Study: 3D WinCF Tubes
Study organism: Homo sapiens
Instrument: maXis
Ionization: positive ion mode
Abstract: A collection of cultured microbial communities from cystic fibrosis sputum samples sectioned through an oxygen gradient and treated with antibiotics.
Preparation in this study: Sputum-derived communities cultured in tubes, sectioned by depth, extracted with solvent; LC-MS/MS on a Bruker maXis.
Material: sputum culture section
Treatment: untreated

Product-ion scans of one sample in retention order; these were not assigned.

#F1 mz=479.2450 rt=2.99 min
| m/z | rel. int. |
|---|---|
| 116.0707 | 58 |
| 127.0853 | 44 |
| 173.0923 | 23 |
| 251.1123 | 33 |
| 286.1367 | 100 |
| 288.1519 | 26 |
| 308.1396 | 20 |
| 336.6832 | 16 |
| 383.1946 | 28 |
| 438.2344 | 28 |

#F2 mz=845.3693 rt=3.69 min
| m/z | rel. int. |
|---|---|
| 213.0851 | 33 |
| 214.0925 | 21 |
| 244.0936 | 22 |
| 277.1262 | 21 |
| 341.1457 | 50 |
| 470.1949 | 39 |
| 552.2509 | 20 |
| 635.2706 | 100 |
| 636.2632 | 53 |
| 680.2864 | 55 |

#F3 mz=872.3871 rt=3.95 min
| m/z | rel. int. |
|---|---|
| 152.0516 | 18 |
| 702.9489 | 17 |
| 750.9271 | 17 |
| 783.3269 | 18 |
| 832.3806 | 21 |
| 843.8559 | 32 |
| 868.8646 | 18 |
| 869.1265 | 19 |
| 869.3711 | 19 |
| 872.3854 | 100 |

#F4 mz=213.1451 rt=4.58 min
| m/z | rel. int. |
|---|---|
| 98.0730 | 13 |
| 116.0660 | 14 |
| 120.0423 | 13 |
| 130.0653 | 20 |
| 131.0757 | 12 |
| 140.1857 | 12 |
| 158.0628 | 30 |
| 159.0682 | 100 |
| 160.0752 | 12 |
| 165.1112 | 12 |

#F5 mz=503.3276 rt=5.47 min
| m/z | rel. int. |
|---|---|
| 155.1087 | 9 |
| 162.0585 | 10 |
| 193.0817 | 10 |
| 244.1707 | 100 |
| 245.1743 | 24 |
| 246.1760 | 8 |
| 260.1625 | 88 |
| 261.1697 | 22 |
| 342.2132 | 9 |
| 399.0322 | 9 |

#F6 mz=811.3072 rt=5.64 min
| m/z | rel. int. |
|---|---|
| 120.0814 | 8 |
| 262.8308 | 9 |
| 282.2791 | 8 |
| 425.1358 | 100 |
| 426.1427 | 16 |
| 427.1398 | 10 |
| 453.0129 | 9 |
| 599.0847 | 8 |
| 615.8256 | 8 |
| 691.9341 | 9 |

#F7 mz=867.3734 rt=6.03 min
| m/z | rel. int. |
|---|---|
| 203.0547 | 5 |
| 405.2189 | 5 |
| 411.0822 | 4 |
| 432.7954 | 5 |
| 437.1965 | 12 |
| 453.1670 | 100 |
| 454.0555 | 6 |
| 454.1725 | 23 |
| 455.1752 | 11 |
| 456.1687 | 6 |

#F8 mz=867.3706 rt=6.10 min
| m/z | rel. int. |
|---|---|
| 267.1570 | 1 |
| 305.1096 | 1 |
| 437.1909 | 2 |
| 438.1944 | 1 |
| 451.4229 | 1 |
| 453.1679 | 100 |
| 454.1721 | 27 |
| 455.1697 | 11 |
| 456.1687 | 2 |
| 770.6583 | 1 |

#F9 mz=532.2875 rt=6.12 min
| m/z | rel. int. |
|---|---|
| 81.0671 | 12 |
| 85.0270 | 12 |
| 93.0728 | 10 |
| 118.0842 | 29 |
| 119.0847 | 100 |
| 133.0631 | 10 |
| 135.0827 | 27 |
| 386.1682 | 11 |
| 437.1943 | 15 |
| 438.1868 | 12 |

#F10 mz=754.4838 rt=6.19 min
| m/z | rel. int. |
|---|---|
| 157.0854 | 8 |
| 184.0738 | 18 |
| 241.9256 | 8 |
| 330.1559 | 8 |
| 338.1611 | 8 |
| 437.1931 | 100 |
| 438.2009 | 48 |
| 439.2028 | 19 |
| 591.5225 | 8 |
| 644.0318 | 8 |

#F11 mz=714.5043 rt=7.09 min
| m/z | rel. int. |
|---|---|
| 109.1018 | 6 |
| 184.0696 | 7 |
| 239.2354 | 12 |
| 265.2541 | 8 |
| 282.2778 | 14 |
| 339.2866 | 9 |
| 551.5008 | 5 |
| 575.4984 | 10 |
| 577.5194 | 100 |
| 578.5242 | 7 |

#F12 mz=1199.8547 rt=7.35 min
| m/z | rel. int. |
|---|---|
| 464.3081 | 19 |
| 482.3223 | 64 |
| 483.3192 | 24 |
| 577.5179 | 100 |
| 578.5266 | 44 |
| 579.5560 | 17 |
| 714.4980 | 14 |
| 715.5064 | 27 |
| 718.5401 | 56 |
| 719.5461 | 47 |

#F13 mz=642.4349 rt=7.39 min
| m/z | rel. int. |
|---|---|
| 133.0840 | 24 |
| 177.1150 | 11 |
| 301.1400 | 38 |
| 302.1409 | 19 |
| 306.2810 | 22 |
| 364.2806 | 100 |
| 365.2905 | 27 |
| 366.2894 | 13 |
| 526.2833 | 13 |
| 527.2858 | 15 |

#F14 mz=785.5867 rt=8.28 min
| m/z | rel. int. |
|---|---|
| 124.9976 | 12 |
| 146.9807 | 8 |
| 184.0730 | 100 |
| 185.0705 | 13 |
| 460.3481 | 6 |
| 551.5047 | 6 |
| 577.5754 | 5 |
| 727.6193 | 6 |
| 781.5614 | 6 |
| 782.5535 | 6 |

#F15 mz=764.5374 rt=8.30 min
| m/z | rel. int. |
|---|---|
| 184.0733 | 100 |
| 185.0741 | 33 |
| 194.9989 | 27 |
| 283.1108 | 15 |
| 480.2402 | 15 |
| 575.5021 | 60 |
| 576.5079 | 16 |
| 577.5112 | 19 |
| 762.5037 | 60 |
| 762.5989 | 20 |

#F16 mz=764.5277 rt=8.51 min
| m/z | rel. int. |
|---|---|
| 112.1163 | 18 |
| 184.0735 | 95 |
| 185.0751 | 57 |
| 186.0792 | 31 |
| 225.1054 | 19 |
| 575.5023 | 65 |
| 575.5750 | 18 |
| 576.5129 | 58 |
| 627.5325 | 32 |
| 762.5005 | 100 |

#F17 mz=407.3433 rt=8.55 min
| m/z | rel. int. |
|---|---|
| 97.0635 | 3 |
| 107.0846 | 3 |
| 182.0823 | 3 |
| 183.0907 | 3 |
| 184.0738 | 8 |
| 195.0942 | 6 |
| 239.8126 | 3 |
| 279.1927 | 4 |
| 370.9917 | 3 |
| 407.3438 | 100 |

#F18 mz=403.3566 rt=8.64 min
| m/z | rel. int. |
|---|---|
| 93.0709 | 54 |
| 108.0909 | 76 |
| 133.0988 | 92 |
| 135.1168 | 100 |
| 148.0738 | 80 |
| 152.0097 | 61 |
| 173.1321 | 98 |
| 184.0716 | 57 |
| 264.2830 | 53 |
| 282.0219 | 59 |

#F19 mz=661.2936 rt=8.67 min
| m/z | rel. int. |
|---|---|
| 136.0806 | 8 |
| 184.0735 | 20 |
| 391.2002 | 7 |
| 521.4668 | 8 |
| 543.1948 | 7 |
| 551.3307 | 8 |
| 607.3989 | 7 |
| 634.3628 | 8 |
| 659.2872 | 100 |
| 661.2913 | 19 |

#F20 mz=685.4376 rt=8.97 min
| m/z | rel. int. |
|---|---|
| 184.0751 | 100 |
| 184.1018 | 16 |
| 265.2762 | 15 |
| 266.2711 | 13 |
| 386.3523 | 15 |
| 470.2331 | 14 |
| 496.2741 | 15 |
| 543.5015 | 13 |
| 547.4912 | 13 |
| 685.4387 | 63 |

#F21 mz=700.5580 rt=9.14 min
| m/z | rel. int. |
|---|---|
| 89.0569 | 6 |
| 133.0832 | 6 |
| 135.0875 | 6 |
| 141.1592 | 6 |
| 177.1143 | 11 |
| 184.0730 | 100 |
| 294.2792 | 7 |
| 320.2694 | 6 |
| 563.5060 | 31 |
| 564.5007 | 12 |

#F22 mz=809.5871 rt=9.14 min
| m/z | rel. int. |
|---|---|
| 184.0745 | 100 |
| 184.1087 | 10 |
| 185.0746 | 15 |
| 551.5025 | 11 |
| 629.4700 | 17 |
| 630.4804 | 8 |
| 753.4713 | 22 |
| 805.6016 | 9 |
| 806.5671 | 10 |
| 809.5874 | 11 |

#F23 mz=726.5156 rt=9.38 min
| m/z | rel. int. |
|---|---|
| 175.1385 | 11 |
| 184.0742 | 71 |
| 186.1238 | 16 |
| 215.1475 | 11 |
| 273.1952 | 11 |
| 538.4874 | 12 |
| 587.4654 | 12 |
| 588.4825 | 11 |
| 589.5161 | 100 |
| 726.5103 | 17 |

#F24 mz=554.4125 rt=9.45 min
| m/z | rel. int. |
|---|---|
| 252.2727 | 15 |
| 264.2692 | 100 |
| 265.2697 | 21 |
| 269.2535 | 15 |
| 278.2825 | 16 |
| 282.2812 | 22 |
| 283.2839 | 11 |
| 411.3857 | 35 |
| 412.3845 | 22 |
| 534.5249 | 37 |

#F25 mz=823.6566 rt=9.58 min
| m/z | rel. int. |
|---|---|
| 184.0722 | 43 |
| 423.3228 | 100 |
| 424.3290 | 38 |
| 441.3349 | 19 |
| 442.3445 | 21 |
| 639.4944 | 13 |
| 687.6366 | 12 |
| 762.5085 | 16 |
| 763.4831 | 13 |
| 765.4998 | 22 |

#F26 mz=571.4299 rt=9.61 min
| m/z | rel. int. |
|---|---|
| 85.0764 | 60 |
| 89.0587 | 100 |
| 102.0636 | 60 |
| 133.0834 | 75 |
| 151.0110 | 64 |
| 155.1033 | 63 |
| 162.9034 | 58 |
| 168.0362 | 85 |
| 425.3208 | 75 |
| 500.6811 | 62 |

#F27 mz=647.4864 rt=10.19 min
| m/z | rel. int. |
|---|---|
| 184.0749 | 24 |
| 235.1682 | 18 |
| 296.2373 | 15 |
| 313.2729 | 19 |
| 314.2888 | 14 |
| 335.2248 | 17 |
| 612.6617 | 15 |
| 645.4249 | 17 |
| 645.4750 | 17 |
| 647.4819 | 100 |

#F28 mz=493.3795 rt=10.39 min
| m/z | rel. int. |
|---|---|
| 253.0429 | 50 |
| 309.1066 | 59 |
| 365.1698 | 39 |
| 405.3264 | 100 |
| 406.3311 | 62 |
| 433.3185 | 69 |
| 434.3253 | 33 |
| 451.3290 | 80 |
| 455.3086 | 21 |
| 493.3774 | 25 |

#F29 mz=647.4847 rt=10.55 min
| m/z | rel. int. |
|---|---|
| 110.0671 | 9 |
| 178.0929 | 10 |
| 265.2786 | 13 |
| 335.2197 | 15 |
| 336.2225 | 15 |
| 415.3117 | 9 |
| 508.3743 | 10 |
| 643.6024 | 14 |
| 645.4680 | 9 |
| 647.4841 | 100 |

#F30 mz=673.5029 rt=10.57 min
| m/z | rel. int. |
|---|---|
| 115.9608 | 12 |
| 119.0848 | 23 |
| 120.9891 | 11 |
| 135.0860 | 18 |
| 204.1094 | 13 |
| 244.1631 | 11 |
| 278.1391 | 12 |
| 294.2186 | 13 |
| 533.3770 | 16 |
| 673.5025 | 100 |

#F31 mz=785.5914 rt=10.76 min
| m/z | rel. int. |
|---|---|
| 107.0537 | 8 |
| 136.9376 | 9 |
| 146.9817 | 10 |
| 184.0751 | 100 |
| 264.2749 | 10 |
| 439.1369 | 9 |
| 606.5759 | 11 |
| 782.5624 | 10 |
| 783.5763 | 11 |
| 785.5842 | 13 |

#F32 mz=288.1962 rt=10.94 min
| m/z | rel. int. |
|---|---|
| 144.0815 | 16 |
| 146.0604 | 45 |
| 166.0960 | 17 |
| 173.0693 | 25 |
| 175.0621 | 89 |
| 186.0564 | 29 |
| 188.0719 | 33 |
| 189.0930 | 17 |
| 202.0846 | 20 |
| 288.1981 | 100 |

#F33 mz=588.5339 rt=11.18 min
| m/z | rel. int. |
|---|---|
| 135.0730 | 15 |
| 178.1260 | 15 |
| 258.1578 | 13 |
| 262.2140 | 13 |
| 351.3393 | 13 |
| 355.2288 | 12 |
| 518.5659 | 14 |
| 573.7903 | 14 |
| 586.4156 | 14 |
| 588.5424 | 100 |

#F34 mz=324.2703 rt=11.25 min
| m/z | rel. int. |
|---|---|
| 99.0118 | 8 |
| 112.0222 | 9 |
| 113.0208 | 12 |
| 156.0897 | 8 |
| 168.0864 | 7 |
| 224.1422 | 7 |
| 225.9584 | 9 |
| 277.1311 | 8 |
| 283.1532 | 8 |
| 324.2714 | 100 |

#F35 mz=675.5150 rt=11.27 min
| m/z | rel. int. |
|---|---|
| 87.0440 | 12 |
| 101.0917 | 13 |
| 140.0957 | 14 |
| 284.1112 | 13 |
| 335.2227 | 13 |
| 376.3447 | 16 |
| 545.4286 | 14 |
| 616.5027 | 15 |
| 673.5050 | 30 |
| 675.5153 | 100 |

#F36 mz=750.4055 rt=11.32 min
| m/z | rel. int. |
|---|---|
| 439.3803 | 10 |
| 479.3765 | 8 |
| 649.3994 | 7 |
| 709.3813 | 100 |
| 710.3822 | 52 |
| 711.3791 | 58 |
| 712.3796 | 25 |
| 713.3920 | 11 |
| 747.4875 | 13 |
| 750.3994 | 7 |

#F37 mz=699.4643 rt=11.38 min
| m/z | rel. int. |
|---|---|
| 86.0968 | 13 |
| 119.0823 | 18 |
| 124.9965 | 14 |
| 131.0329 | 11 |
| 144.1143 | 12 |
| 184.0714 | 100 |
| 206.1357 | 14 |
| 429.9358 | 15 |
| 630.4682 | 13 |
| 631.4896 | 16 |

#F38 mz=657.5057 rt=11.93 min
| m/z | rel. int. |
|---|---|
| 95.0856 | 12 |
| 111.0810 | 12 |
| 175.1558 | 11 |
| 177.1173 | 12 |
| 224.8757 | 11 |
| 289.1700 | 11 |
| 313.2709 | 12 |
| 480.4512 | 11 |
| 602.5196 | 13 |
| 657.5031 | 100 |

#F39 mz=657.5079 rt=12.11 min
| m/z | rel. int. |
|---|---|
| 105.0702 | 7 |
| 109.0667 | 9 |
| 124.0590 | 7 |
| 175.1393 | 7 |
| 271.2280 | 7 |
| 319.2168 | 7 |
| 355.2803 | 8 |
| 401.2674 | 7 |
| 626.5976 | 7 |
| 657.5109 | 100 |

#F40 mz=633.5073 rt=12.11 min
| m/z | rel. int. |
|---|---|
| 135.1156 | 19 |
| 163.1503 | 21 |
| 190.0198 | 24 |
| 283.1318 | 19 |
| 313.2738 | 26 |
| 319.2354 | 24 |
| 377.2829 | 20 |
| 630.5583 | 27 |
| 631.4900 | 54 |
| 633.5067 | 100 |

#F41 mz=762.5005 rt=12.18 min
| m/z | rel. int. |
|---|---|
| 86.0970 | 12 |
| 101.0685 | 17 |
| 175.1359 | 11 |
| 184.0731 | 75 |
| 324.1975 | 15 |
| 575.4885 | 16 |
| 626.5179 | 11 |
| 759.5753 | 17 |
| 760.4895 | 18 |
| 762.4990 | 100 |

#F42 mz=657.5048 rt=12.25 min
| m/z | rel. int. |
|---|---|
| 164.0269 | 14 |
| 179.1794 | 14 |
| 233.0204 | 15 |
| 284.7248 | 13 |
| 317.2068 | 14 |
| 467.3905 | 14 |
| 495.4342 | 13 |
| 505.3262 | 15 |
| 548.4693 | 14 |
| 657.5076 | 100 |

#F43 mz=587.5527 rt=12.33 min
| m/z | rel. int. |
|---|---|
| 133.0968 | 16 |
| 177.1129 | 15 |
| 199.1227 | 13 |
| 207.1203 | 13 |
| 232.1396 | 12 |
| 281.2653 | 16 |
| 330.3198 | 14 |
| 358.1377 | 14 |
| 585.5474 | 13 |
| 587.5497 | 100 |

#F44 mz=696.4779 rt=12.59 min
| m/z | rel. int. |
|---|---|
| 88.0470 | 14 |
| 110.0738 | 14 |
| 137.1288 | 13 |
| 266.2097 | 13 |
| 551.5044 | 34 |
| 552.5109 | 27 |
| 560.3982 | 13 |
| 560.5034 | 100 |
| 561.5059 | 87 |
| 562.5075 | 23 |

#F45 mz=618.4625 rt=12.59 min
| m/z | rel. int. |
|---|---|
| 80.9491 | 12 |
| 176.0640 | 15 |
| 257.2280 | 11 |
| 349.1879 | 11 |
| 510.5615 | 13 |
| 560.5041 | 100 |
| 560.5878 | 17 |
| 561.5058 | 38 |
| 562.5236 | 17 |
| 615.5797 | 13 |

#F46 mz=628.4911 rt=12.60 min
| m/z | rel. int. |
|---|---|
| 137.1023 | 4 |
| 169.1950 | 3 |
| 175.8450 | 3 |
| 187.0690 | 3 |
| 313.2741 | 4 |
| 342.3053 | 3 |
| 344.1983 | 3 |
| 560.5025 | 100 |
| 561.5084 | 30 |
| 562.5094 | 12 |

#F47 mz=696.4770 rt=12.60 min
| m/z | rel. int. |
|---|---|
| 184.0902 | 9 |
| 204.1894 | 7 |
| 239.2370 | 10 |
| 369.3581 | 10 |
| 542.8391 | 7 |
| 551.5090 | 9 |
| 552.5090 | 13 |
| 560.5037 | 100 |
| 561.5068 | 66 |
| 562.5015 | 7 |

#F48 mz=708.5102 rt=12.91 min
| m/z | rel. int. |
|---|---|
| 184.0734 | 58 |
| 495.2687 | 34 |
| 496.2701 | 24 |
| 510.5676 | 25 |
| 551.3284 | 77 |
| 591.4954 | 27 |
| 607.3920 | 76 |
| 608.4049 | 30 |
| 641.4901 | 27 |
| 663.4549 | 100 |

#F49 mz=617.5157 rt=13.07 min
| m/z | rel. int. |
|---|---|
| 111.0518 | 11 |
| 147.0147 | 11 |
| 227.1996 | 13 |
| 285.9310 | 11 |
| 291.9014 | 12 |
| 339.2918 | 12 |
| 475.1897 | 16 |
| 596.0908 | 17 |
| 598.2573 | 13 |
| 615.5776 | 100 |

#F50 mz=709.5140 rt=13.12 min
| m/z | rel. int. |
|---|---|
| 164.0103 | 21 |
| 495.2686 | 52 |
| 547.4659 | 26 |
| 551.3276 | 79 |
| 552.3302 | 32 |
| 565.5289 | 33 |
| 607.3938 | 91 |
| 608.3948 | 25 |
| 663.4526 | 100 |
| 664.4536 | 52 |
